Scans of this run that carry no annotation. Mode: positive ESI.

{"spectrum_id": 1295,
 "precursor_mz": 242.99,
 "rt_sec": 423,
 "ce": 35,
 "productMz": [109.33, 153.21, 177.09, 186.09, 197.13, 214.16, 224.25, 225.06],
 "h": [3, 5, 5, 13, 100, 6, 8, 65]}

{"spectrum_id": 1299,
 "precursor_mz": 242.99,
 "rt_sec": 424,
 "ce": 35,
 "productMz": [109.19, 129.27, 165.03, 168.18, 176.19, 177.23, 178.09, 186.04, 197.03, 215.00, 225.13, 234.10],
 "h": [5, 3, 3, 7, 3, 14, 4, 11, 100, 4, 70, 5]}

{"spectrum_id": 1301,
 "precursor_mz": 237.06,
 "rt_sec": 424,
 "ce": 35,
 "productMz": [86.28, 87.28, 118.20, 119.23, 166.10, 219.16],
 "h": [100, 63, 9, 7, 16, 4]}

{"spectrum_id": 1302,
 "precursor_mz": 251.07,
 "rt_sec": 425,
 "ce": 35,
 "productMz": [122.13, 130.18, 188.21, 233.03, 234.05],
 "h": [100, 12, 3, 9, 24]}

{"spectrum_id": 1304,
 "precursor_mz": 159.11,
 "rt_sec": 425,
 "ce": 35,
 "productMz": [116.24, 127.10, 141.16],
 "h": [3, 5, 100]}

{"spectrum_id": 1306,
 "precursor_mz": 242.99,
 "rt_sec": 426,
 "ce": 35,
 "productMz": [109.31, 177.10, 178.19, 185.96, 197.10, 220.18, 225.04],
 "h": [6, 4, 5, 17, 100, 4, 94]}

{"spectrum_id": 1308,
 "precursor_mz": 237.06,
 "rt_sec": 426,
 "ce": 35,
 "productMz": [86.25, 87.26, 118.29, 119.29, 166.17, 204.96],
 "h": [100, 60, 10, 8, 19, 4]}

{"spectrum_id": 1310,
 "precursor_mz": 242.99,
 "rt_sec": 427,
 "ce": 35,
 "productMz": [87.64, 167.94, 178.04, 186.30, 196.63, 197.26, 199.00, 215.30, 220.10, 225.10],
 "h": [3, 6, 11, 15, 13, 83, 8, 6, 5, 100]}

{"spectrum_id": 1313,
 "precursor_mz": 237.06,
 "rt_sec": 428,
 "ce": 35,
 "productMz": [86.27, 87.28, 118.21, 119.22, 166.14, 204.99, 219.17],
 "h": [100, 63, 6, 6, 14, 9, 5]}

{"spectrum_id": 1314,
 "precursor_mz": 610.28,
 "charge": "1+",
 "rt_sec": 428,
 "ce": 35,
 "productMz": [195.11, 196.24, 236.23, 237.22, 365.21, 366.25, 368.21, 369.19, 397.21, 398.25, 436.23, 437.30, 448.25, 449.23, 577.54, 578.28, 592.10, 593.31],
 "h": [19, 6, 7, 3, 5, 17, 6, 9, 57, 99, 8, 10, 65, 100, 8, 33, 3, 4]}

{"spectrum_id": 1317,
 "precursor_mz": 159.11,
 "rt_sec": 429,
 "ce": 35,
 "productMz": [116.23, 127.19, 131.24, 136.06, 141.16],
 "h": [3, 6, 3, 4, 100]}

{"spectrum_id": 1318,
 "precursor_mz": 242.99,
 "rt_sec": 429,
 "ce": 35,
 "productMz": [129.12, 139.16, 168.20, 177.14, 186.13, 197.13, 201.12, 206.62, 220.23, 225.11],
 "h": [4, 4, 7, 5, 11, 100, 3, 5, 4, 68]}

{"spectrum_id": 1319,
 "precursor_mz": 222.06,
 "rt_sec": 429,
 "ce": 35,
 "productMz": [113.11, 152.26, 169.13, 186.25, 187.02, 203.98, 204.91],
 "h": [11, 7, 13, 25, 100, 14, 15]}

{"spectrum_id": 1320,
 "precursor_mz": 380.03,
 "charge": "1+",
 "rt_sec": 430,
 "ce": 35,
 "productMz": [311.17, 311.97],
 "h": [16, 100]}

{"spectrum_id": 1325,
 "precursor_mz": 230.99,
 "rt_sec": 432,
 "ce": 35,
 "productMz": [70.29, 87.21, 114.34, 116.15, 125.13, 130.22, 136.09, 141.07, 143.12, 158.86, 168.15, 182.01, 184.20, 185.24, 187.03, 195.24, 196.10, 200.20, 202.45, 203.19, 212.00, 213.23, 214.15, 222.63],
 "h": [9, 9, 6, 9, 3, 7, 11, 11, 7, 4, 10, 10, 29, 60, 10, 21, 7, 12, 24, 21, 16, 100, 72, 11]}

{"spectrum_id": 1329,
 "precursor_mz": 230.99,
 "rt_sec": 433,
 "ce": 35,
 "productMz": [106.11, 108.08, 114.31, 121.17, 127.41, 129.19, 130.16, 132.22, 143.35, 145.09, 157.04, 168.95, 171.39, 174.09, 184.84, 189.97, 194.78, 201.01, 201.92, 212.24, 213.18, 214.08, 222.62],
 "h": [4, 9, 9, 5, 12, 13, 17, 12, 18, 6, 12, 20, 11, 11, 100, 6, 23, 21, 19, 8, 79, 32, 28]}

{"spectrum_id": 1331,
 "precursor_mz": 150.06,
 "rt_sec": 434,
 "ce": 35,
 "productMz": [104.21, 133.16],
 "h": [32, 100]}

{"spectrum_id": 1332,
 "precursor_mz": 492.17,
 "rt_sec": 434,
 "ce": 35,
 "productMz": [150.21, 474.27],
 "h": [100, 3]}

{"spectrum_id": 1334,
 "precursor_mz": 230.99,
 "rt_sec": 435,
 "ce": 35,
 "productMz": [109.29, 116.25, 127.21, 134.33, 145.46, 157.22, 169.15, 185.09, 188.12, 203.10, 207.96, 212.39, 213.20, 214.07],
 "h": [29, 7, 11, 8, 19, 52, 21, 29, 13, 51, 35, 13, 100, 51]}

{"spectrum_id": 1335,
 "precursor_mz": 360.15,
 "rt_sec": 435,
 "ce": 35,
 "productMz": [127.12, 145.21, 180.12, 258.65, 289.06, 306.27, 306.99, 322.97, 324.31, 325.02, 328.22, 329.22, 331.05, 341.74, 342.72, 343.97, 345.06, 346.06],
 "h": [7, 4, 6, 4, 10, 6, 6, 6, 47, 34, 22, 4, 16, 9, 69, 4, 59, 100]}

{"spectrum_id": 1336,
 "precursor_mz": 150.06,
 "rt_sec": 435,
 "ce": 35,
 "productMz": [104.18, 133.13],
 "h": [33, 100]}

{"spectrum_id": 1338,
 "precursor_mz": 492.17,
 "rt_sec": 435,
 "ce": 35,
 "productMz": [150.19],
 "h": [100]}

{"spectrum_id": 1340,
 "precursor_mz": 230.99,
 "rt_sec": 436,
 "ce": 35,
 "productMz": [79.49, 115.91, 132.28, 171.02, 189.36, 195.34, 213.27, 214.18],
 "h": [100, 48, 62, 13, 59, 17, 48, 89]}

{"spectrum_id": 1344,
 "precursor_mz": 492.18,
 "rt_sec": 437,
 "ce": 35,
 "productMz": [150.22],
 "h": [100]}

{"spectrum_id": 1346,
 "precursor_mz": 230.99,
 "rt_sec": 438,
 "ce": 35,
 "productMz": [129.23, 143.03, 147.31, 150.25, 157.35, 170.85, 172.43, 185.27, 187.39, 199.14, 211.71, 213.14, 214.36],
 "h": [36, 56, 86, 15, 10, 86, 31, 100, 49, 29, 13, 67, 82]}

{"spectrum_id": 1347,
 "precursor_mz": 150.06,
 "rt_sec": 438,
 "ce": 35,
 "productMz": [104.18, 133.13],
 "h": [32, 100]}

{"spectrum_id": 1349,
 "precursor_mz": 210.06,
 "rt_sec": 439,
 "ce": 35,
 "productMz": [175.09, 192.93],
 "h": [7, 100]}

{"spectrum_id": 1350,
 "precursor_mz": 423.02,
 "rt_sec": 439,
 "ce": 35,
 "productMz": [231.04, 317.06, 327.02, 360.90, 386.97, 404.96],
 "h": [8, 7, 7, 10, 4, 100]}

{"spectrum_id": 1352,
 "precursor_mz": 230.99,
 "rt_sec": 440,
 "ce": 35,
 "productMz": [87.32, 156.08, 167.24, 182.48, 185.32, 187.09, 189.27, 199.10, 202.46, 213.26, 214.23, 221.90],
 "h": [28, 84, 73, 39, 38, 22, 47, 25, 50, 70, 100, 39]}

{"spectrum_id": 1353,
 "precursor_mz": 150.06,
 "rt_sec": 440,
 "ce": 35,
 "productMz": [104.26, 133.12],
 "h": [35, 100]}

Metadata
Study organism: Spinacia oleracea
MS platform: LTQ-FT (Thermo Fisher Scientific)
This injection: cultivar: Kanaji; tissue: leaf; organism: Spinacia oleracea
Title: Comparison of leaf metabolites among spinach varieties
